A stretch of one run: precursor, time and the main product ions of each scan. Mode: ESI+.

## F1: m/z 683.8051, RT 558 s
87.0499 ... 45, 115.0781 ... 46, 117.0956 ... 100, 133.0900 ... 89, 137.1111 ... 26, 157.1256 ... 46, 175.1382 ... 51, 177.1167 ... 34, 186.1279 ... 38, 233.1781 ... 31, 391.2323 ... 30, 447.2930 ... 34, 463.2892 ... 31, 505.3321 ... 30, 593.3931 ... 33, 595.3719 ... 26, 628.7645 ... 53, 629.0991 ... 29, 629.4313 ... 27, 653.4094 ... 31, 667.4319 ... 29, 680.7612 ... 60, 681.0984 ... 77, 681.4404 ... 96, 681.7057 ... 26, 681.7651 ... 35, 682.2311 ... 31

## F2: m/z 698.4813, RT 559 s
87.0502 ... 31, 89.0637 ... 34, 99.0851 ... 31, 108.0902 ... 31, 115.0804 ... 33, 117.0963 ... 82, 133.0898 ... 26, 157.1262 ... 38, 175.1364 ... 55, 177.1180 ... 42, 233.1789 ... 33, 363.1998 ... 27, 389.2535 ... 30, 396.7518 ... 25, 447.2897 ... 41, 463.2882 ... 23, 491.3122 ... 27, 535.3426 ... 24, 563.3764 ... 27, 643.4399 ... 33, 679.4570 ... 25, 695.4630 ... 44, 695.7245 ... 41, 695.7734 ... 32, 695.9685 ... 95, 696.2248 ... 95, 696.4686 ... 100, 696.7226 ... 49

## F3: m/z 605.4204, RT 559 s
87.0475 ... 39, 99.0851 ... 31, 108.0909 ... 62, 117.0961 ... 100, 133.0911 ... 45, 175.1369 ... 78, 233.1769 ... 49, 331.2075 ... 37, 363.2000 ... 37, 380.2493 ... 32, 389.2534 ... 56, 403.2488 ... 32, 432.2790 ... 45, 435.2641 ... 24, 438.2967 ... 32, 447.2917 ... 84, 479.2807 ... 27, 490.3102 ... 44, 490.8086 ... 36, 493.2906 ... 24, 505.3401 ... 43, 595.3558 ... 28, 602.4691 ... 24, 603.4045 ... 56, 603.7249 ... 24

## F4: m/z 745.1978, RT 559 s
108.0920 ... 17, 115.0789 ... 15, 117.0949 ... 51, 132.1070 ... 19, 157.1281 ... 25, 175.1362 ... 31, 186.1280 ... 16, 233.1799 ... 19, 313.2031 ... 20, 371.2452 ... 17, 389.2533 ... 33, 409.2722 ... 17, 429.2795 ... 17, 438.2950 ... 13, 447.2946 ... 52, 505.3384 ... 31, 506.3383 ... 14, 525.3558 ... 18, 563.3778 ... 37, 621.4245 ... 36, 679.4597 ... 26, 737.5006 ... 20, 741.8134 ... 20, 742.1532 ... 100, 742.4886 ... 91, 742.8250 ... 73, 743.1550 ... 30, 743.4998 ... 23

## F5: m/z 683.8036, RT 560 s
87.0492 ... 43, 89.0645 ... 33, 99.0857 ... 57, 108.0893 ... 30, 115.0797 ... 29, 117.0952 ... 100, 132.1080 ... 26, 133.0897 ... 47, 144.0811 ... 21, 157.1276 ... 32, 175.1376 ... 66, 233.1771 ... 31, 375.2266 ... 21, 389.2436 ... 29, 447.2897 ... 35, 505.3311 ... 23, 565.3546 ... 30, 621.4183 ... 26, 628.7698 ... 40, 629.1091 ... 34, 669.4146 ... 20, 679.4539 ... 26, 680.4545 ... 24, 680.7612 ... 42, 681.1188 ... 32, 681.4526 ... 60, 681.7637 ... 22, 681.9645 ... 33

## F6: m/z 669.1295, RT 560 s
87.0493 ... 38, 89.0648 ... 42, 99.0843 ... 33, 108.0928 ... 39, 115.0794 ... 29, 117.0965 ... 100, 133.0920 ... 40, 157.1248 ... 49, 175.1366 ... 58, 177.1182 ... 27, 233.1803 ... 36, 349.1891 ... 27, 363.2003 ... 30, 389.2520 ... 27, 421.2411 ... 27, 468.3089 ... 28, 521.3258 ... 27, 563.3735 ... 31, 651.4178 ... 26, 653.4201 ... 26, 665.4468 ... 29, 665.9610 ... 43, 666.0931 ... 79, 666.2042 ... 49, 666.4271 ... 80, 666.7085 ... 43, 666.7656 ... 52, 667.4252 ... 44

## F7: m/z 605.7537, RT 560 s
81.0368 ... 33, 87.0499 ... 56, 117.0955 ... 83, 151.0884 ... 44, 157.1286 ... 27, 175.1390 ... 66, 233.1771 ... 32, 313.2045 ... 31, 331.2115 ... 35, 371.2407 ... 25, 374.2399 ... 29, 380.2464 ... 25, 389.2544 ... 81, 403.2531 ... 32, 432.2761 ... 31, 437.2827 ... 24, 447.2974 ... 100, 448.2923 ... 36, 461.2936 ... 30, 505.2863 ... 24, 505.3373 ... 54, 519.3309 ... 28, 551.3474 ... 26, 563.3809 ... 37, 595.3661 ... 33, 603.4077 ... 89

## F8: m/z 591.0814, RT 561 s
108.0898 ... 44, 115.0806 ... 28, 117.0957 ... 48, 133.0899 ... 27, 157.1075 ... 41, 157.1266 ... 31, 175.1366 ... 84, 233.1804 ... 27, 331.2092 ... 28, 352.2530 ... 25, 371.2437 ... 25, 377.2227 ... 34, 389.2507 ... 57, 435.2654 ... 30, 447.2920 ... 54, 493.2967 ... 26, 505.3335 ... 36, 563.3863 ... 23, 587.8761 ... 50, 588.0179 ... 23, 588.1277 ... 100, 588.3764 ... 67, 589.3422 ... 23, 589.4212 ... 26

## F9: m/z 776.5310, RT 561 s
99.0857 ... 35, 108.0914 ... 18, 117.0955 ... 100, 133.0910 ... 24, 157.1270 ... 55, 175.1372 ... 45, 186.1281 ... 37, 233.1738 ... 28, 375.2164 ... 20, 389.2500 ... 21, 409.2697 ... 19, 429.2795 ... 27, 433.2760 ... 22, 447.2947 ... 41, 491.3205 ... 25, 505.3416 ... 32, 525.3590 ... 24, 549.3672 ... 28, 563.3730 ... 21, 621.4171 ... 22, 663.4420 ... 22, 665.4536 ... 21, 693.9905 ... 37, 722.1411 ... 33, 722.4692 ... 39, 722.7967 ... 22, 723.4817 ... 32, 761.8317 ... 31

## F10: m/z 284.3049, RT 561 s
69.0746 ... 20, 70.0721 ... 20, 83.0912 ... 30, 84.0850 ... 65, 97.1070 ... 16, 98.0987 ... 15, 112.1179 ... 12, 228.8993 ... 9, 252.2724 ... 10, 266.2874 ... 100, 267.2957 ... 12

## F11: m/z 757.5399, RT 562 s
87.0495 ... 34, 99.0850 ... 39, 115.0799 ... 37, 117.0950 ... 100, 133.0908 ... 29, 157.1079 ... 35, 157.1256 ... 45, 166.0951 ... 21, 175.1363 ... 77, 186.1274 ... 28, 233.1795 ... 44, 313.2025 ... 24, 389.2513 ... 60, 391.2281 ... 23, 429.2834 ... 25, 447.2958 ... 78, 448.2986 ... 27, 505.3380 ... 66, 506.3427 ... 22, 563.3757 ... 61, 621.4175 ... 41, 622.4199 ... 21, 679.4650 ... 43, 698.4672 ... 41, 698.7972 ... 30, 737.5037 ... 25, 754.5074 ... 21, 755.0047 ... 22

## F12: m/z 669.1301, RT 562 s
87.0500 ... 41, 99.0855 ... 49, 108.0912 ... 32, 115.0789 ... 62, 117.0962 ... 91, 133.0894 ... 46, 157.1275 ... 43, 175.1372 ... 100, 177.1154 ... 46, 233.1786 ... 45, 389.2527 ... 58, 391.2281 ... 40, 393.2075 ... 36, 437.2325 ... 39, 447.2964 ... 69, 490.3154 ... 38, 495.2789 ... 35, 563.3746 ... 54, 611.3625 ... 46, 639.3986 ... 38, 665.9583 ... 70, 666.0827 ... 46, 666.2032 ... 50, 666.4415 ... 73, 666.7086 ... 31, 666.7632 ... 49, 667.4205 ... 40

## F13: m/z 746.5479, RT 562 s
87.0493 ... 6, 99.0850 ... 8, 115.0810 ... 9, 117.0956 ... 30, 133.0902 ... 5, 157.1067 ... 11, 157.1266 ... 10, 175.1381 ... 24, 186.1285 ... 9, 233.1783 ... 12, 313.2033 ... 8, 331.2115 ... 8, 371.2422 ... 6, 389.2541 ... 23, 390.2604 ... 5, 447.2955 ... 27, 448.2984 ... 8, 505.3368 ... 23, 506.3324 ... 7, 563.3786 ... 23, 564.3795 ... 7, 621.4188 ... 22, 622.4242 ... 6, 679.4634 ... 13, 680.4651 ... 5, 737.5027 ... 11, 738.5009 ... 6, 744.8474 ... 100

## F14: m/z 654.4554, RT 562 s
87.0501 ... 32, 89.0650 ... 25, 99.0856 ... 64, 115.0786 ... 28, 117.0950 ... 100, 133.0907 ... 32, 157.1278 ... 28, 175.1377 ... 74, 177.1147 ... 43, 331.2131 ... 24, 349.1863 ... 27, 389.2533 ... 45, 393.2083 ... 26, 405.2453 ... 32, 424.2773 ... 24, 445.2773 ... 21, 447.2939 ... 31, 483.2978 ... 23, 503.3188 ... 22, 505.3323 ... 26, 554.3683 ... 22, 563.3753 ... 26, 595.3812 ... 24, 623.4022 ... 24, 651.4166 ... 98, 651.7452 ... 50, 652.0836 ... 26, 652.4266 ... 25

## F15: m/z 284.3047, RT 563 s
69.0763 ... 29, 70.0741 ... 40, 83.0891 ... 36, 84.0860 ... 86, 95.0896 ... 33, 266.2894 ... 100

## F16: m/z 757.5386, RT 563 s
99.0867 ... 29, 115.0811 ... 37, 117.0956 ... 83, 133.0905 ... 26, 157.1086 ... 44, 157.1250 ... 44, 175.1362 ... 57, 186.1281 ... 34, 215.1496 ... 24, 233.1776 ... 54, 313.1995 ... 24, 389.2558 ... 70, 447.2937 ... 100, 448.3009 ... 32, 505.3357 ... 73, 563.3789 ... 70, 621.4158 ... 58, 622.4170 ... 24, 679.4605 ... 48, 698.4609 ... 25, 732.1454 ... 30, 732.4830 ... 42, 737.4953 ... 46

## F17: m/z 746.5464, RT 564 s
87.0492 ... 6, 99.0846 ... 10, 115.0790 ... 12, 117.0957 ... 27, 157.1080 ... 12, 157.1232 ... 11, 175.1363 ... 21, 186.1293 ... 8, 233.1783 ... 12, 313.2038 ... 12, 331.2127 ... 12, 371.2406 ... 9, 389.2538 ... 32, 445.2778 ... 6, 447.2951 ... 41, 448.2948 ... 11, 505.3352 ... 32, 506.3436 ... 9, 561.3619 ... 7, 563.3749 ... 21, 564.3817 ... 10, 621.4220 ... 18, 677.4418 ... 7, 679.4605 ... 19, 680.4605 ... 7, 737.5003 ... 14, 738.5106 ... 7, 744.8460 ... 100

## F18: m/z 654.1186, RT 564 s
87.0501 ... 68, 99.0855 ... 65, 115.0794 ... 71, 117.0952 ... 100, 133.0895 ... 35, 157.1253 ... 71, 175.1390 ... 62, 177.1149 ... 40, 186.1274 ... 27, 233.1802 ... 39, 331.1961 ... 30, 349.1866 ... 33, 371.2414 ... 32, 389.2473 ... 47, 393.2109 ... 54, 447.2911 ... 52, 505.3337 ... 59, 563.3793 ... 35, 625.3814 ... 47, 635.4173 ... 29, 639.3964 ... 31, 651.4219 ... 45, 651.7509 ... 40, 652.0898 ... 40

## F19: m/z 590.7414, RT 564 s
115.0774 ... 57, 117.1003 ... 40, 133.0928 ... 56, 166.1344 ... 44, 175.1383 ... 100, 331.2109 ... 38, 380.2465 ... 48, 389.2585 ... 66, 395.2301 ... 80, 429.2884 ... 42, 447.2620 ... 38, 447.3062 ... 41, 453.2781 ... 66, 505.3340 ... 48, 540.8495 ... 38, 587.4122 ... 54, 587.8879 ... 57, 588.1267 ... 51, 588.3773 ... 38, 588.4529 ... 41, 588.5522 ... 46, 588.6319 ... 45

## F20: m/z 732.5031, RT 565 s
87.0490 ... 46, 99.0843 ... 39, 108.0910 ... 68, 115.0798 ... 65, 117.0954 ... 68, 133.0900 ... 28, 137.1102 ... 20, 157.1261 ... 40, 166.1310 ... 17, 175.1372 ... 100, 177.1181 ... 18, 233.1778 ... 40, 282.2849 ... 21, 389.2526 ... 30, 447.2940 ... 22, 505.3350 ... 31, 554.5172 ... 48, 563.3741 ... 18, 621.4227 ... 17, 672.7896 ... 16, 678.1090 ... 17, 678.4464 ... 25, 679.4608 ... 25, 725.4703 ... 18, 728.9905 ... 21, 729.4976 ... 29, 729.7924 ... 22, 729.9958 ... 17

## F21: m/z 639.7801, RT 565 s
99.0868 ... 28, 108.0903 ... 30, 115.0804 ... 24, 117.0957 ... 75, 133.0904 ... 62, 157.1255 ... 47, 175.1367 ... 62, 233.1797 ... 44, 371.2400 ... 18, 389.2480 ... 17, 391.2368 ... 24, 407.2303 ... 23, 447.2955 ... 38, 465.2651 ... 21, 489.3303 ... 18, 505.3405 ... 30, 523.3113 ... 19, 563.3765 ... 19, 581.3538 ... 28, 595.3741 ... 20, 623.4005 ... 18, 636.4149 ... 36, 636.7394 ... 28, 637.0573 ... 24, 637.4260 ... 100, 637.6812 ... 83, 637.9296 ... 41, 638.1777 ... 42

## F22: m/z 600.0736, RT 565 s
108.0937 ... 47, 115.0804 ... 47, 117.0966 ... 100, 137.1101 ... 31, 157.1101 ... 33, 175.1363 ... 42, 233.1782 ... 49, 313.2036 ... 53, 331.2154 ... 58, 389.2571 ... 77, 419.2281 ... 63, 447.2900 ... 69, 448.2995 ... 35, 453.2759 ... 45, 505.3381 ... 71, 506.3312 ... 37, 535.3008 ... 41, 580.7228 ... 45, 581.0599 ... 57

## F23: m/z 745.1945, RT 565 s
99.0855 ... 37, 115.0800 ... 48, 117.0958 ... 100, 157.1089 ... 22, 157.1265 ... 39, 175.1380 ... 88, 186.1287 ... 29, 233.1792 ... 44, 313.2014 ... 29, 331.2112 ... 37, 389.2516 ... 69, 447.2938 ... 94, 448.2976 ... 32, 496.3318 ... 24, 505.3354 ... 76, 561.3682 ... 24, 563.3782 ... 75, 621.4205 ... 69, 622.4242 ... 26, 679.4584 ... 58, 680.4660 ... 29, 687.8044 ... 29, 737.5018 ... 57, 741.4848 ... 40, 741.8173 ... 59, 742.1541 ... 40, 742.4810 ... 45, 742.8204 ... 23

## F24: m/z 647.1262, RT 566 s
87.0498 ... 27, 99.0857 ... 33, 115.0797 ... 31, 117.0955 ... 76, 133.0905 ... 29, 175.1369 ... 55, 186.1284 ... 25, 233.1805 ... 27, 349.1847 ... 27, 371.2474 ... 24, 389.2518 ... 50, 418.2624 ... 33, 447.2896 ... 64, 467.3095 ... 21, 479.2818 ... 18, 505.3340 ... 43, 534.3383 ... 24, 563.3737 ... 45, 592.3820 ... 19, 621.4172 ... 33, 624.7491 ... 20, 625.0795 ... 19, 644.0863 ... 99, 644.4207 ... 100, 644.7560 ... 68, 645.0912 ... 36, 645.4166 ... 18, 645.4958 ... 31

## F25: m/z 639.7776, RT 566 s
87.0484 ... 46, 89.0636 ... 41, 99.0859 ... 71, 108.0913 ... 29, 115.0809 ... 32, 117.0957 ... 100, 133.0897 ... 49, 157.1095 ... 30, 175.1375 ... 89, 177.1178 ... 41, 233.1804 ... 49, 331.2053 ... 27, 389.2529 ... 52, 390.2542 ... 28, 407.2238 ... 39, 433.2778 ... 28, 447.2957 ... 51, 505.3389 ... 40, 523.3125 ... 52, 563.3854 ... 28, 581.3483 ... 33, 621.4201 ... 43, 623.4058 ... 29, 636.4207 ... 26, 637.4258 ... 89, 637.6873 ... 87, 637.9315 ... 59, 638.1857 ... 40

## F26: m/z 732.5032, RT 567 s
87.0495 ... 45, 89.0640 ... 37, 99.0856 ... 47, 108.0902 ... 93, 115.0803 ... 67, 117.0958 ... 100, 133.0907 ... 41, 137.1108 ... 27, 157.1258 ... 43, 166.1333 ... 26, 175.1371 ... 84, 177.1174 ... 43, 233.1774 ... 40, 389.2565 ... 33, 409.2707 ... 23, 447.2921 ... 42, 505.3326 ... 51, 563.3755 ... 34, 621.4190 ... 50, 654.1033 ... 21, 673.1208 ... 25, 678.1073 ... 35, 678.4449 ... 31, 679.4598 ... 23, 717.4836 ... 21, 728.9994 ... 36, 729.2368 ... 34, 729.4901 ... 45

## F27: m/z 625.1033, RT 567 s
477.9933 ... 5, 540.0064 ... 11, 558.0203 ... 4, 622.0304 ... 100, 623.0330 ... 17

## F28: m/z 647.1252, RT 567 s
87.0477 ... 25, 115.0799 ... 31, 117.0963 ... 88, 133.0908 ... 36, 175.1378 ... 77, 313.2026 ... 26, 331.2092 ... 27, 349.1905 ... 27, 371.2498 ... 21, 380.2507 ... 25, 389.2480 ... 84, 418.2565 ... 36, 429.2868 ... 26, 447.2914 ... 80, 476.3011 ... 44, 505.3287 ... 42, 523.3099 ... 24, 563.3746 ... 39, 581.3530 ... 22, 621.4143 ... 36, 624.7532 ... 47, 625.0870 ... 47, 625.4169 ... 23, 644.0851 ... 71, 644.4190 ... 100, 644.7581 ... 61, 645.4256 ... 30, 645.4847 ... 24

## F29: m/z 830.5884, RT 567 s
87.0500 ... 33, 99.0847 ... 33, 115.0785 ... 21, 117.0950 ... 96, 157.1277 ... 62, 175.1389 ... 36, 186.1267 ... 32, 215.1491 ... 21, 233.1795 ... 29, 389.2552 ... 27, 419.2622 ... 32, 447.2952 ... 21, 477.3017 ... 23, 505.3340 ... 34, 535.3480 ... 28, 563.3793 ... 24, 651.4334 ... 21, 709.4710 ... 24, 717.8070 ... 31, 778.8660 ... 21, 810.1981 ... 34, 810.5401 ... 31, 810.8759 ... 31, 826.8735 ... 25, 827.5599 ... 34, 827.9021 ... 100, 828.2347 ... 63, 828.5669 ... 22

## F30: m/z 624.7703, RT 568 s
475.9956 ... 3, 477.9901 ... 4, 540.0080 ... 11, 558.0180 ... 4, 622.0297 ... 100, 623.0337 ... 19

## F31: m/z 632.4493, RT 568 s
87.0482 ... 38, 89.0633 ... 28, 99.0852 ... 24, 108.0916 ... 23, 115.0804 ... 37, 117.0949 ... 70, 133.0904 ... 41, 157.1285 ... 37, 175.1368 ... 70, 233.1791 ... 28, 305.1576 ... 30, 313.2041 ... 33, 331.2155 ... 27, 363.2014 ... 31, 389.2519 ... 56, 396.2503 ... 28, 425.2669 ... 33, 447.2974 ... 74, 448.2943 ... 26, 454.2870 ... 32, 505.3340 ... 27, 563.3661 ... 26, 610.4135 ... 24, 621.4196 ... 36, 629.4094 ... 100, 629.7478 ... 97, 630.0767 ... 80, 630.4119 ... 26

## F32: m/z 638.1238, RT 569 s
117.0957 ... 46, 133.0917 ... 28, 175.1369 ... 34, 233.1745 ... 15, 313.2018 ... 21, 371.2403 ... 16, 389.2578 ... 32, 409.2712 ... 19, 447.2943 ... 37, 453.2930 ... 14, 454.2925 ... 18, 483.3043 ... 15, 505.3362 ... 32, 563.3767 ... 23, 621.4200 ... 33, 634.4119 ... 39, 634.7505 ... 100, 634.9362 ... 15, 635.0879 ... 69, 635.4158 ... 50, 635.6673 ... 48, 635.9152 ... 27

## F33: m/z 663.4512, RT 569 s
87.0483 ... 29, 108.0906 ... 41, 115.0795 ... 48, 117.0948 ... 57, 132.1079 ... 25, 157.1266 ... 32, 175.1384 ... 53, 371.2401 ... 23, 380.2482 ... 26, 389.2525 ... 37, 447.2982 ... 45, 505.3283 ... 55, 610.0734 ... 23, 610.7363 ... 27, 621.4223 ... 37, 639.4300 ... 63, 639.7585 ... 100, 640.0917 ... 54, 640.4311 ... 22, 659.4340 ... 23, 659.9451 ... 91, 660.1970 ... 49, 660.4050 ... 22, 660.4429 ... 64, 660.5216 ... 29, 661.1821 ... 23, 661.4415 ... 55, 661.9470 ... 33

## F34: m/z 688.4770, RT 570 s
87.0494 ... 36, 89.0652 ... 39, 99.0859 ... 63, 108.0915 ... 21, 115.0789 ... 22, 117.0961 ... 65, 133.0892 ... 35, 157.1246 ... 42, 165.1062 ... 21, 175.1373 ... 34, 177.1165 ... 32, 233.1776 ... 35, 313.2001 ... 22, 319.1739 ... 21, 363.2025 ... 23, 367.2259 ... 20, 389.2460 ... 21, 419.2703 ... 23, 477.3020 ... 20, 593.3860 ... 25, 684.9629 ... 52, 685.2130 ... 58, 685.4582 ... 100, 685.7162 ... 45, 685.7669 ... 43, 685.9719 ... 25, 686.1044 ... 41, 686.4399 ... 30

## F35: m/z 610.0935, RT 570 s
87.0496 ... 44, 89.0642 ... 24, 99.0848 ... 30, 108.0911 ... 44, 115.0807 ... 24, 117.0952 ... 100, 133.0911 ... 40, 137.1129 ... 38, 175.1377 ... 49, 313.1961 ... 29, 377.2179 ... 42, 389.2553 ... 60, 435.2529 ... 27, 447.2953 ... 61, 449.2662 ... 27, 493.3015 ... 30, 505.3324 ... 35, 551.3345 ... 22, 563.3766 ... 32, 607.3314 ... 20, 607.3991 ... 24, 608.3813 ... 24

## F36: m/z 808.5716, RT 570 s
87.0487 ... 25, 99.0859 ... 28, 108.0909 ... 42, 115.0788 ... 36, 117.0945 ... 100, 157.1273 ... 33, 175.1358 ... 89, 186.1270 ... 41, 215.1696 ... 27, 233.1776 ... 45, 389.2503 ... 49, 433.2752 ... 25, 447.2952 ... 50, 491.3174 ... 32, 505.3310 ... 36, 549.3619 ... 24, 563.3804 ... 43, 607.3988 ... 27, 621.4180 ... 30, 665.4473 ... 26, 723.4839 ... 25, 751.8315 ... 26, 756.1583 ... 27, 781.5302 ... 46, 804.8498 ... 39, 805.1995 ... 46, 805.5251 ... 48, 805.8791 ... 33

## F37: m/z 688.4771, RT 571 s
87.0482 ... 29, 89.0635 ... 34, 99.0860 ... 31, 115.0790 ... 60, 117.0961 ... 89, 133.0910 ... 78, 157.1262 ... 36, 175.1385 ... 63, 177.1157 ... 33, 233.1780 ... 45, 388.2430 ... 31, 389.2498 ... 26, 391.2335 ... 29, 419.2600 ... 30, 447.2897 ... 31, 449.2761 ... 29, 477.3017 ... 26, 563.3709 ... 28, 567.3361 ... 28, 634.0812 ... 27, 669.4057 ... 27, 684.9647 ... 89, 685.2139 ... 73, 685.4551 ... 100, 685.7152 ... 41, 685.7665 ... 43, 685.9628 ... 41, 686.4491 ... 33

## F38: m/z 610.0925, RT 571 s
87.0489 ... 62, 89.0645 ... 22, 99.0864 ... 29, 108.0922 ... 44, 115.0802 ... 27, 117.0960 ... 100, 133.0875 ... 28, 157.1252 ... 27, 175.1353 ... 48, 177.1205 ... 25, 233.1767 ... 29, 313.1953 ... 31, 319.1756 ... 25, 377.2188 ... 27, 389.2513 ... 89, 435.2565 ... 30, 439.2751 ... 25, 447.2973 ... 69, 468.2992 ... 32, 493.2975 ... 29, 505.3374 ... 51, 551.3372 ... 27, 563.3842 ... 35, 607.3984 ... 37

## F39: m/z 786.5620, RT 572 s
99.0861 ... 34, 108.0902 ... 32, 115.0796 ... 45, 117.0946 ... 100, 157.1078 ... 59, 157.1255 ... 60, 175.1375 ... 76, 186.1278 ... 70, 233.1770 ... 52, 291.2204 ... 31, 331.2100 ... 24, 371.2437 ... 25, 389.2520 ... 75, 447.2929 ... 83, 448.3001 ... 28, 505.3375 ... 66, 506.3487 ... 22, 563.3788 ... 59, 621.4194 ... 42, 679.4665 ... 54, 732.1489 ... 53, 732.4866 ... 55, 732.8240 ... 35, 737.4966 ... 32, 738.5076 ... 22, 766.1750 ... 29, 766.5141 ... 39, 766.8397 ... 26

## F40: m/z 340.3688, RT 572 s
88.0811 ... 100, 97.1076 ... 27, 135.1222 ... 17, 139.1182 ... 14, 303.3122 ... 19, 338.3492 ... 16

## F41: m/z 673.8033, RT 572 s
87.0491 ... 23, 89.0651 ... 20, 99.0857 ... 22, 108.0895 ... 23, 115.0805 ... 27, 117.0968 ... 59, 133.0924 ... 21, 157.1266 ... 29, 175.1362 ... 28, 177.1180 ... 20, 233.1788 ... 21, 305.1590 ... 16, 377.2186 ... 16, 389.2552 ... 16, 393.2140 ... 17, 405.2495 ... 17, 421.2382 ... 16, 451.2645 ... 18, 463.2974 ... 16, 621.4160 ... 18, 670.4567 ... 17, 670.7010 ... 22, 670.7585 ... 43, 670.9560 ... 28, 671.0922 ... 39, 671.4297 ... 26, 671.9348 ... 60, 672.1871 ... 100

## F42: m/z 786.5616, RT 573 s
87.0483 ... 22, 99.0857 ... 28, 117.0957 ... 100, 157.1258 ... 44, 175.1373 ... 49, 186.1291 ... 44, 233.1793 ... 49, 331.2120 ... 31, 389.2526 ... 76, 445.2816 ... 23, 447.2942 ... 97, 505.3347 ... 68, 506.3387 ... 22, 563.3764 ... 69, 621.4217 ... 33, 622.4195 ... 27, 679.4650 ... 56, 737.4987 ... 36, 738.5090 ... 25, 766.1714 ... 44, 766.5103 ... 61, 766.8434 ... 35

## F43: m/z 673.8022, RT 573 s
81.0349 ... 19, 87.0494 ... 54, 99.0843 ... 30, 108.0916 ... 23, 117.0963 ... 75, 133.0898 ... 41, 157.1250 ... 44, 175.1351 ... 22, 177.1154 ... 20, 233.1775 ... 48, 389.2485 ... 33, 435.2597 ... 19, 447.2954 ... 40, 449.2737 ... 19, 451.2572 ... 23, 460.3026 ... 21, 463.2861 ... 24, 468.3004 ... 19, 509.2983 ... 20, 563.3818 ... 25, 621.4141 ... 24, 670.7021 ... 23, 670.7666 ... 29, 670.9494 ... 31, 671.0976 ... 30, 671.4385 ... 21, 671.9405 ... 74, 672.1870 ... 100

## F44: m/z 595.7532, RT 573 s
99.0828 ... 29, 108.0910 ... 44, 115.0799 ... 52, 117.0961 ... 100, 137.1106 ... 19, 157.1238 ... 38, 175.1387 ... 68, 177.1167 ... 22, 233.1811 ... 36, 284.8165 ... 24, 313.1999 ... 47, 331.2163 ... 38, 333.1887 ... 42, 347.2038 ... 22, 375.2382 ... 20, 380.2451 ... 19, 389.2560 ... 37, 391.2367 ... 36, 405.2494 ... 20, 417.2664 ... 35, 447.2963 ... 80, 449.2685 ... 30, 491.3262 ... 20, 505.3386 ... 50, 563.3778 ... 46, 579.3714 ... 20, 592.3781 ... 39, 593.3888 ... 31

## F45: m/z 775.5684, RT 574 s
99.0852 ... 32, 115.0815 ... 25, 117.0959 ... 100, 157.1091 ... 34, 157.1262 ... 45, 175.1370 ... 100, 186.1292 ... 45, 233.1783 ... 48, 313.2045 ... 29, 331.2132 ... 30, 371.2432 ... 26, 389.2528 ... 83, 447.2947 ... 87, 448.2997 ... 22, 505.3355 ... 85, 506.3432 ... 24, 561.3671 ... 21, 563.3774 ... 63, 564.3807 ... 27, 621.4201 ... 73, 622.4247 ... 23, 679.4619 ... 63, 680.4639 ... 23, 717.4764 ... 25, 717.8085 ... 25, 718.1486 ... 22, 737.5056 ... 52, 738.5062 ... 24

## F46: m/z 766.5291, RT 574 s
87.0483 ... 15, 89.0631 ... 7, 99.0858 ... 21, 108.0903 ... 30, 115.0807 ... 21, 117.0958 ... 42, 133.0902 ... 17, 137.1115 ... 17, 157.1263 ... 26, 166.1300 ... 9, 175.1375 ... 35, 186.1281 ... 11, 233.1785 ... 31, 291.2195 ... 7, 309.2315 ... 6, 382.2293 ... 5, 505.3377 ... 7, 688.4574 ... 6, 707.1613 ... 6, 712.1307 ... 9, 712.4653 ... 10, 712.8032 ... 6, 763.5019 ... 6, 763.8590 ... 7, 764.1939 ... 93, 764.5279 ... 100, 764.8627 ... 80, 765.0197 ... 6

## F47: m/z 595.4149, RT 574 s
87.0476 ... 35, 99.0850 ... 29, 108.0929 ... 22, 115.0804 ... 35, 117.0959 ... 100, 157.1242 ... 29, 175.1372 ... 50, 197.1221 ... 21, 284.8173 ... 23, 313.2041 ... 31, 331.2141 ... 38, 333.1920 ... 31, 347.2071 ... 29, 371.2408 ... 27, 389.2532 ... 57, 409.2757 ... 22, 417.7763 ... 22, 447.2920 ... 76, 449.2780 ... 25, 463.2940 ... 29, 467.3094 ... 24, 503.3202 ... 28, 505.3355 ... 66, 563.3809 ... 44, 591.8867 ... 30, 592.1293 ... 21, 592.3494 ... 21, 593.3879 ... 37

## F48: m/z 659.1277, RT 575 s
87.0488 ... 64, 89.0642 ... 51, 99.0849 ... 63, 108.0914 ... 52, 115.0784 ... 44, 117.0950 ... 100, 133.0902 ... 73, 157.1262 ... 35, 175.1381 ... 100, 177.1154 ... 41, 233.1761 ... 58, 391.2302 ... 40, 424.2756 ... 43, 447.3005 ... 34, 491.3097 ... 37, 505.3315 ... 39, 637.4288 ... 34, 639.4150 ... 44, 651.4163 ... 34, 656.0970 ... 61, 656.4158 ... 35, 657.4307 ... 39

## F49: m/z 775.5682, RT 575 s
99.0837 ... 26, 115.0803 ... 31, 117.0956 ... 91, 157.1094 ... 22, 157.1255 ... 22, 175.1372 ... 63, 186.1279 ... 51, 233.1780 ... 38, 331.2104 ... 27, 371.2453 ... 17, 389.2534 ... 78, 445.2767 ... 17, 447.2963 ... 100, 448.2970 ... 20, 503.3190 ... 16, 505.3350 ... 81, 506.3376 ... 17, 563.3785 ... 68, 564.3812 ... 23, 621.4220 ... 57, 622.4221 ... 20, 679.4620 ... 57, 680.4650 ... 19, 737.4996 ... 41, 738.5052 ... 20, 751.5054 ... 25, 751.8276 ... 30, 752.1674 ... 23

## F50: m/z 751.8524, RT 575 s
87.0501 ... 38, 89.0650 ... 39, 99.0857 ... 54, 108.0890 ... 26, 115.0802 ... 40, 117.0952 ... 100, 133.0895 ... 38, 144.0805 ... 26, 157.1262 ... 49, 175.1384 ... 85, 177.1178 ... 43, 363.2020 ... 27, 391.2356 ... 37, 417.2612 ... 28, 447.2867 ... 40, 454.2841 ... 42, 505.3307 ... 27, 563.3719 ... 34, 673.4462 ... 42, 692.1328 ... 27, 697.4470 ... 47, 697.7924 ... 46, 711.9589 ... 26, 748.8071 ... 33, 749.1624 ... 40, 749.4634 ... 26, 750.0015 ... 33, 750.2637 ... 40

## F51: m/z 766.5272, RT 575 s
87.0494 ... 12, 99.0857 ... 9, 108.0904 ... 17, 115.0800 ... 14, 117.0951 ... 28, 137.1101 ... 7, 157.1264 ... 12, 159.1445 ... 3, 166.0945 ... 4, 166.1328 ... 6, 175.1377 ... 24, 186.1295 ... 4, 233.1788 ... 13, 389.2525 ... 3, 447.2869 ... 4, 467.3109 ... 3, 491.3172 ... 3, 505.3364 ... 4, 621.4241 ... 4, 679.4695 ... 5, 688.1123 ... 3, 712.1266 ... 3, 737.4937 ... 3, 751.8370 ... 4, 764.1925 ... 72, 764.5315 ... 100, 764.8619 ... 61

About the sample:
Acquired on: impact
Run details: run type: pooled QC; method: LC-MS C18 positive ESI, maXis Impact
Keywords: Chagas, fecal, Trypanosoma cruzi
